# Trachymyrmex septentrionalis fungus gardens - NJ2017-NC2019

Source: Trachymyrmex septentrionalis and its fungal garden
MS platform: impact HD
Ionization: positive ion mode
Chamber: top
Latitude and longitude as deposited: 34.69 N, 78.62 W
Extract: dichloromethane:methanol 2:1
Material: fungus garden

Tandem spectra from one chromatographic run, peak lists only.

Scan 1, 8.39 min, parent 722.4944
dominant, above 50% of base peak at m/z 685.437.
major, 15-50% at m/z 686.441 607.390 551.327 495.262.
minor, 4-15% at m/z 664.458 663.455 608.394 552.330 496.266.
trace, below 4% at m/z 439.197.

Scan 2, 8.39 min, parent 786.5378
dominant, above 50% of base peak at m/z 124.057.
major, 15-50% at m/z 663.455 607.390 551.326 495.263.
minor, 4-15% at m/z 664.458 608.395 552.331 496.265 125.058.
trace, below 4% at m/z 665.462 609.399 553.333 439.197 123.064 122.066.

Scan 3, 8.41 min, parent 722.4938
dominant, above 50% of base peak at m/z 685.437.
major, 15-50% at m/z 686.441 607.391 551.327 495.263.
minor, 4-15% at m/z 664.458 663.455 608.394 552.330 496.266 439.197.

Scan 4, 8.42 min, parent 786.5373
dominant, above 50% of base peak at m/z 124.057.
major, 15-50% at m/z 663.455 607.391 551.328 495.262.
minor, 4-15% at m/z 664.459 608.394 552.330 496.265 439.198 125.058.
trace, below 4% at m/z 665.462 609.396 123.062 122.068.

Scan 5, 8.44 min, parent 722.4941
dominant, above 50% of base peak at m/z 685.438.
major, 15-50% at m/z 686.441 607.390 551.327 495.263.
minor, 4-15% at m/z 664.458 663.455 608.395 552.330 496.266 439.198.

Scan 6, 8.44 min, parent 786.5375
dominant, above 50% of base peak at m/z 124.057.
major, 15-50% at m/z 663.454 607.390 551.326 495.264.
minor, 4-15% at m/z 664.456 608.395 552.329 496.265 439.200 125.058.
trace, below 4% at m/z 665.460 609.402 553.331 123.063 122.068.

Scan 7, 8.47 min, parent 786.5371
dominant, above 50% of base peak at m/z 124.057.
major, 15-50% at m/z 663.453 607.391 551.328 495.263.
minor, 4-15% at m/z 664.458 608.393 552.331 496.265 125.057.
trace, below 4% at m/z 665.461 609.396 439.197 123.062 122.066.

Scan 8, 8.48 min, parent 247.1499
dominant, above 50% of base peak at m/z 124.057.
major, 15-50% at m/z 148.060.
minor, 4-15% at m/z 125.062 107.027.

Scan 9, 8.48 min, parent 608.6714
dominant, above 50% of base peak at m/z 608.670.
major, 15-50% at m/z 352.385 296.317.
minor, 4-15% at m/z 591.661 590.658 495.263 353.388.
trace, below 4% at m/z 606.414 605.418 496.268 439.200 393.342 357.382 356.381 297.322 282.302.

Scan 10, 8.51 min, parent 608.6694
dominant, above 50% of base peak at m/z 608.670.
major, 15-50% at m/z 296.317.
minor, 4-15% at m/z 590.657 495.266 353.385 352.384 297.320.
trace, below 4% at m/z 606.427 605.430 592.664 591.661 551.313 496.257 439.197 383.134 357.377 356.378 339.376 338.370 324.356 300.311.

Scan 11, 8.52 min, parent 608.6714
dominant, above 50% of base peak at m/z 608.670.
major, 15-50% at m/z 352.385 296.319.
minor, 4-15% at m/z 590.664 353.386.
trace, below 4% at m/z 606.649 606.477 605.385 592.477 591.661 439.201 356.381 338.366 324.349 323.145 311.288 305.125 300.311 297.323 282.297 253.084.

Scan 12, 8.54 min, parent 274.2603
dominant, above 50% of base peak at m/z 274.260.
minor, 4-15% at m/z 256.247 254.228 106.053 88.041 70.027.

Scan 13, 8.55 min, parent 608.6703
dominant, above 50% of base peak at m/z 608.670.
major, 15-50% at m/z 352.385 296.319.
minor, 4-15% at m/z 590.659 353.387 297.323.
trace, below 4% at m/z 606.682 606.465 606.382 605.532 605.385 592.664 591.659 393.357 357.382 356.378 354.392 350.375 339.378 324.350 300.313 298.326 283.251.

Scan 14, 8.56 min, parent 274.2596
dominant, above 50% of base peak at m/z 274.259.
major, 15-50% at m/z 256.248.
minor, 4-15% at m/z 254.230 230.231 106.054 88.040.

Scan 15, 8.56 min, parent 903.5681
dominant, above 50% of base peak at m/z 903.568 901.553 662.308 661.304 575.263.
major, 15-50% at m/z 900.542 885.564 660.299 576.273.
minor, 4-15% at m/z 899.540 889.583 888.570 887.575 886.556 872.527 870.571 869.554 841.526 840.512 664.312 663.308 607.253 593.288 592.263 591.256 589.245 577.272 561.247 549.275 547.274 531.240 529.220 520.240 519.232 516.244 515.244.

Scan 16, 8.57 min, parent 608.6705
dominant, above 50% of base peak at m/z 608.671.
major, 15-50% at m/z 352.385 296.319.
minor, 4-15% at m/z 590.659 353.386 297.322.
trace, below 4% at m/z 606.684 606.501 606.386 606.293 605.513 605.422 605.394 592.661 591.666 437.196 357.374 356.379 354.389 351.176 339.369 338.368 324.349 300.314 282.304 235.117.

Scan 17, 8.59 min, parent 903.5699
dominant, above 50% of base peak at m/z 903.568 661.303 575.265.
major, 15-50% at m/z 901.546 900.539 886.574 885.561 662.304 593.269 576.267 515.245.
minor, 4-15% at m/z 899.542 887.559 871.565 841.534 840.535 825.564 663.309 606.276 594.282 592.258 591.260 590.243 589.244 577.268 563.217 548.289 547.268 533.254 529.244 521.252 520.245 519.238 516.253 473.225 459.213.

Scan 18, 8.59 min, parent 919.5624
dominant, above 50% of base peak at m/z 919.563.
major, 15-50% at m/z 902.562 901.557 622.277 604.270 592.266 591.263 578.288 563.265 536.239.
minor, 4-15% at m/z 917.566 916.199 903.562 651.281 623.284 608.266 607.253 606.280 594.280 593.273 579.294 564.273 549.242 537.247 535.269 534.257 531.228 520.249 519.271 518.239 507.269 506.269 504.248 491.244 477.260 448.219.

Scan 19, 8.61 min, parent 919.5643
dominant, above 50% of base peak at m/z 919.565.
major, 15-50% at m/z 902.564 901.553 623.282 622.279 591.262 578.285 563.262 518.233 506.267.
minor, 4-15% at m/z 917.565 916.565 903.560 677.305 651.277 633.275 610.278 608.271 605.269 604.266 593.268 592.266 579.293 564.263 549.245 536.242 535.270 535.230 534.266 531.239 519.272 507.269 503.239 491.240 477.261 476.254.

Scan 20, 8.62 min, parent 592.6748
dominant, above 50% of base peak at m/z 592.676.
trace, below 4% at m/z 590.469 590.389 589.514 589.428 589.391 534.261 533.254 338.331 312.312 309.124 251.110.

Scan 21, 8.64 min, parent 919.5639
dominant, above 50% of base peak at m/z 919.563.
major, 15-50% at m/z 902.560 901.549 622.280 592.261 591.259 579.290 578.287 563.263.
minor, 4-15% at m/z 917.570 903.559 678.305 677.302 651.286 623.281 610.276 609.263 605.272 604.275 593.267 564.267 549.234 536.240 535.266 535.228 532.245 531.235 519.278 518.227 507.276 506.265 505.251 503.243 491.250 476.253 448.217.

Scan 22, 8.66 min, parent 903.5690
dominant, above 50% of base peak at m/z 903.569 520.244.
major, 15-50% at m/z 886.567 607.288 606.284 575.262 521.247 519.238.
minor, 4-15% at m/z 887.570 885.557 662.297 661.303 635.288 608.292 593.276 576.266 548.276 547.270 515.246 505.222 492.247 460.220.
trace, below 4% at m/z 901.544 888.568 825.540 703.347 660.301 594.267 592.263 589.247 549.277 533.252 516.243 493.256 461.229 459.213.

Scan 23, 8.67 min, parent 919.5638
dominant, above 50% of base peak at m/z 919.565.
major, 15-50% at m/z 902.555 901.554 677.302 622.280 592.265 591.258 578.287.
minor, 4-15% at m/z 917.578 903.560 678.300 659.280 651.280 623.284 609.272 604.266 593.267 579.292 564.267 563.268 559.231 549.256 537.241 536.241 535.246 532.243 531.236 519.264 519.235 518.233 507.266 506.265 504.251 503.238 477.262 448.214.

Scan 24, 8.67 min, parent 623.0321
dominant, above 50% of base peak at m/z 623.033 540.006.
major, 15-50% at m/z 558.017 477.986 475.988 455.982 393.965.
minor, 4-15% at m/z 620.710 541.004 457.976 415.963 413.974 395.960 373.954 353.947 351.951 331.946 291.925 290.914 289.928 269.924.
trace, below 4% at m/z 621.426 602.017 349.948 248.966 245.925.

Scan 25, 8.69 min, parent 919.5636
dominant, above 50% of base peak at m/z 919.563.
major, 15-50% at m/z 902.557 901.557 677.298 622.279 592.261 591.259 578.289 563.265.
minor, 4-15% at m/z 917.593 903.568 678.308 659.292 652.282 651.277 623.288 609.272 605.272 604.264 593.265 579.294 564.267 537.262 536.238 535.230 532.229 531.236 520.241 519.277 518.230 506.265 504.246 503.243 491.237 477.258 448.220.

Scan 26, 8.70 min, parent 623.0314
dominant, above 50% of base peak at m/z 623.031 540.003.
major, 15-50% at m/z 558.016 477.986 475.989 455.981 393.964.
minor, 4-15% at m/z 621.431 620.711 541.005 478.981 457.982 415.965 413.966 395.958 351.951 331.946 125.960.
trace, below 4% at m/z 287.939.

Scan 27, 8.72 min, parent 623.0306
dominant, above 50% of base peak at m/z 623.032 540.004.
major, 15-50% at m/z 558.015 477.985 475.988 455.982.
minor, 4-15% at m/z 620.700 559.018 541.005 493.995 478.981 457.986 415.964 413.972 393.964 351.950 340.345 331.942 329.948 311.279 291.924 289.925 269.923 125.961.
trace, below 4% at m/z 416.956.

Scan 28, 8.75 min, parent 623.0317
dominant, above 50% of base peak at m/z 623.032 540.004.
major, 15-50% at m/z 558.013 477.986 455.983 393.962.
minor, 4-15% at m/z 620.710 620.437 559.020 541.003 475.990 415.962 413.973 395.962 373.958 353.947 351.948 331.947 289.929.
trace, below 4% at m/z 493.997 457.978 329.949.

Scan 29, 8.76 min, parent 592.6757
dominant, above 50% of base peak at m/z 592.675.
minor, 4-15% at m/z 533.249 340.344.
trace, below 4% at m/z 590.387 589.551 589.407 547.284 311.274 283.253 137.032.

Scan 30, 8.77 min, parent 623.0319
dominant, above 50% of base peak at m/z 623.033 540.005.
major, 15-50% at m/z 558.016 477.988 475.988 455.983 393.965.
minor, 4-15% at m/z 620.708 602.021 559.017 541.010 457.979 415.967 413.967 353.947 352.928 351.945 333.936 331.944 290.916 289.924.
trace, below 4% at m/z 621.435 478.979 391.965 274.919 248.962.

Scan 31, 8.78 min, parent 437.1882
dominant, above 50% of base peak at m/z 437.186.
minor, 4-15% at m/z 435.196 377.220 351.165 251.110 193.061 179.049.

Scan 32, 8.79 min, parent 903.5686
dominant, above 50% of base peak at m/z 903.568 520.244.
major, 15-50% at m/z 886.563 662.306 661.303 607.287 606.283 575.264 521.248 519.236.
minor, 4-15% at m/z 887.569 885.558 703.351 636.287 635.288 608.289 594.279 593.274 576.267 549.277 548.276 547.268 522.250 516.245 515.241 505.219 493.250 492.248 461.224 460.221.
trace, below 4% at m/z 888.570 663.309 533.254 506.222 473.228 459.214.

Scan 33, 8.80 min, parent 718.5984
dominant, above 50% of base peak at m/z 718.596.
minor, 4-15% at m/z 716.577.
trace, below 4% at m/z 716.627 716.456 715.571 237.095 151.053.

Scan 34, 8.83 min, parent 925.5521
dominant, above 50% of base peak at m/z 925.549.
major, 15-50% at m/z 908.542 907.537 683.284 628.262 627.256 597.244 543.235 542.224.
minor, 4-15% at m/z 923.705 923.571 922.588 921.572 909.544 685.283 684.289 682.275 629.272 598.252 593.275 592.269 584.272 583.265 570.261 556.232 555.234 552.264 551.242 541.220 539.240 527.205 483.226 355.065.
trace, below 4% at m/z 910.551 678.307 574.214.

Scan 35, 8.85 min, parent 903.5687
dominant, above 50% of base peak at m/z 903.568 606.284 520.244.
major, 15-50% at m/z 886.565 662.306 661.303 607.287 575.264 521.248 519.237 492.248.
minor, 4-15% at m/z 887.567 885.559 635.287 608.292 593.275 576.268 549.279 548.276 547.268 516.246 515.242 505.220 493.252 461.226 460.221.
trace, below 4% at m/z 888.574 703.352 663.312 636.289 594.281 577.271 533.251 522.247 506.224 459.213.

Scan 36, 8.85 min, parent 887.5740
dominant, above 50% of base peak at m/z 887.573.
trace, below 4% at m/z 885.552 856.543 828.553 827.556 594.281 593.279 592.271 576.266 575.265 533.257 516.249 515.237.

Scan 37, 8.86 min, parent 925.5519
dominant, above 50% of base peak at m/z 925.552.
major, 15-50% at m/z 908.538 907.539 684.282 683.286 629.267 628.262 627.254 542.226 527.201.
minor, 4-15% at m/z 923.707 923.551 922.579 921.547 909.553 682.283 679.312 678.308 657.263 645.275 615.248 598.249 597.248 593.256 592.252 583.262 570.268 555.227 551.242 543.228 541.219 540.240 539.240 528.204 481.203 371.098.

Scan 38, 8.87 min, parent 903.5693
dominant, above 50% of base peak at m/z 903.569.
major, 15-50% at m/z 886.563 662.307 661.304 607.287 606.284 576.268 575.265 521.248 520.244 519.237.
minor, 4-15% at m/z 887.569 885.560 663.308 635.286 593.275 548.276 547.268 516.245 515.242 505.221 492.248 461.225 460.220 459.214.
trace, below 4% at m/z 703.351 660.295 636.290 608.291 594.277 591.260 577.271 549.278 533.252 522.250 493.253.

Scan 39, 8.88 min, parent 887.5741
dominant, above 50% of base peak at m/z 887.574.
trace, below 4% at m/z 885.558 855.539 829.559 828.554 827.554 594.275 593.276 592.268 576.267 575.263 547.267 515.246 459.215.

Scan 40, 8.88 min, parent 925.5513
dominant, above 50% of base peak at m/z 925.552 683.284.
major, 15-50% at m/z 908.539 907.543 629.268 628.268 627.255 597.243 542.228.
minor, 4-15% at m/z 923.548 922.572 921.587 910.564 909.555 684.287 682.286 678.312 657.266 645.274 614.246 598.244 593.254 592.266 591.252 571.271 570.260 552.236 551.240 544.232 543.222 541.219 539.242 537.225 528.210 527.209 355.068.
